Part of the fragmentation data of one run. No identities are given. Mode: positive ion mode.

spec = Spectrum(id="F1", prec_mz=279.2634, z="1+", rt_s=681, productMz=[219.136,149.130,205.138,173.211,201.154,243.225], relInt=[100,74,32,5,4,4])

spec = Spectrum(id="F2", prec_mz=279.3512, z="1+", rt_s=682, productMz=[219.121,149.142,205.128,201.119,260.242,233.242,223.090,215.179,199.211], relInt=[100,93,55,24,5,4,4,4,3])

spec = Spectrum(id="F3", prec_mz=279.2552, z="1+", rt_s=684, productMz=[219.129,149.148,205.169,201.112,204.874,223.123,202.117], relInt=[100,86,15,14,9,4,4])

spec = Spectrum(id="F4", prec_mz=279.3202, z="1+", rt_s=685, productMz=[149.117,219.116,205.097,201.108,163.155,167.086,204.150], relInt=[100,87,35,21,10,5,3])

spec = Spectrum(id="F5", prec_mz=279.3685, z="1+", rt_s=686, productMz=[219.177,149.120,205.160,201.129,261.177,187.029,197.023], relInt=[100,87,44,11,6,5,3])

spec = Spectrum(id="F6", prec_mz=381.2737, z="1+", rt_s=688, productMz=[261.210,243.204,215.149,197.199,225.161,275.177,181.158,187.186,199.231,201.155], relInt=[100,97,57,56,41,33,30,26,24,20])

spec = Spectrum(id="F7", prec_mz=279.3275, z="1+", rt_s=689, productMz=[219.112,149.116,205.154,201.145,260.197,223.029,191.152,204.056], relInt=[100,60,30,10,6,5,4,3])

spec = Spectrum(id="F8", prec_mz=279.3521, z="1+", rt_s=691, productMz=[219.150,149.144,205.117,201.248,223.136], relInt=[100,79,57,11,7])

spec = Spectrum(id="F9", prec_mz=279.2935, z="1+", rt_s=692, productMz=[219.127,149.150,205.154,201.093,223.148,187.242], relInt=[100,81,55,11,5,4])

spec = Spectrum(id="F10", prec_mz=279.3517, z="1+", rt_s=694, productMz=[149.106,219.143,205.100,201.077,174.179,187.242,215.148], relInt=[100,74,55,7,6,6,4])

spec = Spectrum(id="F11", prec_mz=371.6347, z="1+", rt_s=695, productMz=[147.148,259.293,241.280,355.075,147.977,283.169], relInt=[100,39,29,9,5,3])

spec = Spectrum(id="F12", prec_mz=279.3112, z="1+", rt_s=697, productMz=[149.120,219.115,205.160,201.102,189.086,223.217,243.123,167.179], relInt=[100,86,26,21,7,6,5,3])

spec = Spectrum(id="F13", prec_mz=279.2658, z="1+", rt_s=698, productMz=[149.128,219.130,205.092,201.147,233.236,167.079,202.136], relInt=[100,80,30,28,5,4,4])

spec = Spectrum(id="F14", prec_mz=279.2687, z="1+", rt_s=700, productMz=[219.130,149.112,205.135,201.126,215.194,261.255,223.171,205.254,243.148,162.867], relInt=[100,86,52,20,13,8,7,7,6,5])

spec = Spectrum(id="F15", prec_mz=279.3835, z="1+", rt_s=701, productMz=[219.145,149.132,205.119,201.116], relInt=[100,49,46,19])

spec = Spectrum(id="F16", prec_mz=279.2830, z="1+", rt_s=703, productMz=[219.089,149.125,205.142,201.158,223.199,263.242,167.131,108.148,187.188], relInt=[100,70,51,14,7,6,5,5,5])

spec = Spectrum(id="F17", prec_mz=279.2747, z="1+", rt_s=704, productMz=[219.122,149.089,204.990,205.253,201.040,261.132,191.059], relInt=[100,71,20,19,17,7,4])

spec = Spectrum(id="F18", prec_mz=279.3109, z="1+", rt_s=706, productMz=[219.122,149.117,205.131,261.180,201.061,243.290,233.148], relInt=[100,82,70,12,8,7,4])

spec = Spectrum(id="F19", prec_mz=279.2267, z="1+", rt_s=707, productMz=[219.134,149.118,205.177,201.093,223.161,243.223,261.225,201.245], relInt=[100,86,43,15,9,8,4,3])

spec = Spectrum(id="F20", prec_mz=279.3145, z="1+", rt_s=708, productMz=[219.125,149.099,205.104,167.097,151.148,201.138,223.230,159.086,197.148,200.915], relInt=[100,72,22,8,8,6,6,5,5,5])

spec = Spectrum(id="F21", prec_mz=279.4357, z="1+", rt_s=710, productMz=[219.140,149.112,205.143,261.148,242.961,201.131,237.902,191.180], relInt=[100,78,30,7,5,4,4,3])

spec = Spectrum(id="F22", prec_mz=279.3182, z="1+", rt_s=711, productMz=[219.131,149.150,205.095,201.081,215.140,191.211,261.238,225.148], relInt=[100,99,49,11,9,9,5,4])

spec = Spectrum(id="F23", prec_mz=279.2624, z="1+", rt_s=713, productMz=[149.125,219.095,205.130,201.129,223.074,171.211,190.148,173.106], relInt=[100,71,35,31,6,4,4,3])

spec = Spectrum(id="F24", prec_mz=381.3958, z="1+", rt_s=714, productMz=[243.167,261.184,215.160,181.188,197.136,187.195,275.183,225.172,199.159,161.113], relInt=[100,75,42,36,29,23,19,18,16,11])

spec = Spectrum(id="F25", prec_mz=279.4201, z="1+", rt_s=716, productMz=[219.122,149.134,205.126,201.102,125.148,261.179,191.004,236.898], relInt=[100,95,47,19,6,4,4,3])

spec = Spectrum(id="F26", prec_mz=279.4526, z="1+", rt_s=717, productMz=[219.112,149.109,205.167,201.102,261.158,242.086,167.023,215.117,263.242], relInt=[100,72,43,15,12,5,5,5,4])

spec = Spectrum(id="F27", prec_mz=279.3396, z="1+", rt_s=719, productMz=[219.126,149.138,205.159,201.109,177.179,167.117], relInt=[100,85,25,13,4,4])

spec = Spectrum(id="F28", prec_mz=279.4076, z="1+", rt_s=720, productMz=[149.131,219.160,205.062,201.167,261.152,191.176,233.171,205.243,166.898], relInt=[100,98,37,29,11,5,4,4,3])

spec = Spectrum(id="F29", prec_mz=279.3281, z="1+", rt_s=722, productMz=[219.098,149.127,205.154,201.134,167.108,159.179,171.086,261.227,223.153], relInt=[100,94,54,12,9,6,3,3,3])

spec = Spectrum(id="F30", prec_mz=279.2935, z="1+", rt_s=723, productMz=[219.111,149.071,205.156,201.119,261.213,233.138,223.262,243.242,191.199,215.148], relInt=[100,93,58,32,9,9,8,5,4,4])

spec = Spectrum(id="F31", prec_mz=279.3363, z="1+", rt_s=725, productMz=[149.125,219.138,205.189,201.080,215.184,223.055], relInt=[100,99,31,9,5,3])

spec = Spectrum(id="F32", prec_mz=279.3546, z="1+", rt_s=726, productMz=[219.152,149.120,205.099,201.167,215.139,243.226,261.176,202.055,223.136], relInt=[100,91,37,32,8,8,4,4,3])

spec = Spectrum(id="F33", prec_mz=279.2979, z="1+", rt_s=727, productMz=[149.115,219.089,205.091,201.119,219.277,250.305,243.200], relInt=[100,81,77,11,5,4,3])

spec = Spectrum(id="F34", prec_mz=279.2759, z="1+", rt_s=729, productMz=[219.123,149.181,205.155,201.132,173.211,229.242,261.211,167.148], relInt=[100,83,30,10,8,4,3,3])

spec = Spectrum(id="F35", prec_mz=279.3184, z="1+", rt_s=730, productMz=[219.144,149.158,205.135,201.189,203.836,223.155,237.086,195.243,221.212], relInt=[100,92,65,14,7,6,4,3,3])

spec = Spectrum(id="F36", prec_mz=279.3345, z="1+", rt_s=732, productMz=[149.102,219.137,205.184,201.135,261.201,173.136,223.232,255.994,232.242], relInt=[100,73,36,21,12,7,6,4,3])

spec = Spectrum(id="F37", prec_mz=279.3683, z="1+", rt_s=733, productMz=[219.122,149.134,205.157,201.070,223.180,191.148,204.185,256.026], relInt=[100,66,58,30,5,5,4,4])

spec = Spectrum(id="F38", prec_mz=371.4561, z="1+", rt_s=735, productMz=[129.171,147.163,259.263,241.189,355.113,240.836,354.180,315.273,219.211], relInt=[100,43,29,23,9,7,6,4,3])

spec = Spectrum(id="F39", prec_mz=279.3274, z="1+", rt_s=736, productMz=[149.107,219.142,205.117,201.085,191.101], relInt=[100,82,23,10,8])

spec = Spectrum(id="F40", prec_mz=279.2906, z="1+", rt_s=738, productMz=[219.145,149.134,205.137,201.158,223.199,170.961,263.242,237.961], relInt=[100,86,27,17,14,5,5,4])

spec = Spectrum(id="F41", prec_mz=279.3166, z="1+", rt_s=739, productMz=[219.156,149.144,205.141,201.093,204.861,173.117,191.161], relInt=[100,94,34,17,8,5,4])

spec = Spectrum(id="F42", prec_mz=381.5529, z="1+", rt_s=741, productMz=[243.176,261.203,215.197,275.205,181.175,199.226,225.178,217.192,169.186,197.221], relInt=[100,69,45,37,32,26,25,18,15,13])

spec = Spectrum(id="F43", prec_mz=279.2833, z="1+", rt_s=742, productMz=[149.131,219.151,205.123,201.091,223.243,263.211,257.211], relInt=[100,90,49,22,6,6,4])

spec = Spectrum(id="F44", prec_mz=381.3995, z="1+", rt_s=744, productMz=[243.168,261.166,215.204,197.154,181.194,275.193,179.143,187.128,225.096,199.219], relInt=[100,73,59,44,34,27,21,21,21,21])

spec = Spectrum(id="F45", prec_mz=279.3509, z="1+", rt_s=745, productMz=[219.098,149.141,205.114,201.169,243.230], relInt=[100,65,34,11,4])

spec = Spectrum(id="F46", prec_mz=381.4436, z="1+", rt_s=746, productMz=[243.156,215.208,261.218,197.176,181.181,225.183,199.226,275.229,201.133,247.224], relInt=[100,48,40,34,28,23,20,19,16,16])

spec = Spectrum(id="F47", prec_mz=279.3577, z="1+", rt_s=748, productMz=[219.084,149.129,205.130,201.117,223.229,191.033,191.240,167.867,221.211], relInt=[100,61,41,13,6,4,3,3,3])

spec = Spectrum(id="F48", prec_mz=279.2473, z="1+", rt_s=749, productMz=[219.140,149.148,205.128,223.139,201.115,203.054,191.085,217.211], relInt=[100,93,42,13,11,4,4,3])

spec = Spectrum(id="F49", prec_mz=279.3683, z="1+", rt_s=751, productMz=[219.177,149.136,205.082,201.035,205.223,223.120,251.211,191.148,231.148,203.930], relInt=[100,72,50,5,4,4,4,4,4,3])

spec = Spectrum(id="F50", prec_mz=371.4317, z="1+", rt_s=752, productMz=[129.148,147.159,259.271,240.910,355.244,241.221,148.119,218.180], relInt=[100,64,40,10,8,7,6,3])

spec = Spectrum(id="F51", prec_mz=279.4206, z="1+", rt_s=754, productMz=[219.136,149.137,205.147,201.195,223.173,167.136], relInt=[100,55,32,16,3,3])

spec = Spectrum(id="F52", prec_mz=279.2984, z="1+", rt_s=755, productMz=[219.146,149.100,205.110,223.173,219.873,177.086,183.086,261.166,167.192,201.086], relInt=[100,59,32,6,5,5,5,4,4,4])

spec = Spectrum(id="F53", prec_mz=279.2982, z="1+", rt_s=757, productMz=[149.124,219.118,205.137,201.101,243.291,159.086,261.055,157.148], relInt=[100,98,52,20,5,5,4,3])

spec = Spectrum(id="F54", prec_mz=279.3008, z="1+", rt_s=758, productMz=[149.122,205.119,219.129,201.056,261.310,223.159], relInt=[100,86,82,10,8,6])

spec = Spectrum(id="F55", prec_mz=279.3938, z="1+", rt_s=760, productMz=[219.114,149.126,205.103,201.142,150.148,173.180,204.775,221.117,167.086,242.273], relInt=[100,68,48,21,7,5,5,5,3,3])

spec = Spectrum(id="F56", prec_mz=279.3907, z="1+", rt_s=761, productMz=[219.106,149.108,205.154,201.124,261.161], relInt=[100,83,42,14,4])

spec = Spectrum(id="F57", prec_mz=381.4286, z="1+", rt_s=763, productMz=[261.192,215.198,243.198,225.181,197.199,199.209,201.092,275.202,181.152,293.210], relInt=[100,83,83,57,32,29,29,24,24,22])

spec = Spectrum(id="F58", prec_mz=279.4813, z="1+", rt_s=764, productMz=[219.129,149.117,205.159,204.916,201.158,143.117,223.086], relInt=[100,78,30,23,14,5,4])

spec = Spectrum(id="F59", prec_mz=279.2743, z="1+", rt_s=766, productMz=[149.104,219.137,205.132,201.098,261.201,203.117,167.117,243.179], relInt=[100,89,49,25,11,7,4,3])

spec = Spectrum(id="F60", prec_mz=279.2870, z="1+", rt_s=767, productMz=[219.135,149.114,205.122,215.188,201.075,217.180], relInt=[100,45,22,5,5,4])

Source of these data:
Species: Chlosyne lacinia
This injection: material: pupae; extract: methanol:water 7:3; method: positive mode, ion trap
Data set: C.lacinia e T. diversifolia
